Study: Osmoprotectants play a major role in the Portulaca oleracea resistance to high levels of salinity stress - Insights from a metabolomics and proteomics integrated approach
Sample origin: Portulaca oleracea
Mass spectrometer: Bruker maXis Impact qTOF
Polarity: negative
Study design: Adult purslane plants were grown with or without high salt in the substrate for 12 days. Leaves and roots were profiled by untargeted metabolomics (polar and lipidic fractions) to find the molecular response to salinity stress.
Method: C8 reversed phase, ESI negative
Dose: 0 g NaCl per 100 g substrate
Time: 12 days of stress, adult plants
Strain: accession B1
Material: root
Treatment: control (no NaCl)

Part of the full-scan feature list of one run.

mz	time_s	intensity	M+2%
1266.0	5	4.1e5	-
1636.0	5	1.2e4	-
602.0	5	1.3e6	-
1034.0	5	1.3e6	2
1334.0	5	1.1e6	3
1305.9	5	1.9e4	-
1555.9	5	7.1e3	-
408.0	5	2.0e3	-
302.0	6	2.5e5	-
1056.0	6	4.6e3	-
520.9	6	1.2e4	-
384.9	6	9.4e3	-
656.9	6	4.0e3	-
616.0	7	1.3e6	-
966.0	7	5.0e5	1
1566.0	7	1.9e5	2
1267.0	7	6.7e4	-
792.9	7	3.1e3	-
316.0	7	1.0e5	-
666.0	7	3.7e4	-
734.0	7	3.4e4	-
556.0	7	3.1e4	-
586.0	7	3.8e3	-
630.0	8	1.2e3	-
341.1	57	3.1e3	-
316.9	57	2.9e3	-
315.1	57	2.5e3	-
384.9	57	1.2e3	-
455.1	57	1.4e3	-
387.1	57	1.2e3	-
313.1	58	4.4e3	-
311.1	67	1.2e3	-
325.2	70	1.0e3	-
966.0	106	1.1e3	-
607.4	161	2.1e3	-
619.4	162	2.4e3	-
687.4	162	1.3e3	-
671.5	166	2.0e3	-
621.4	177	4.5e3	-
689.4	177	1.7e3	-
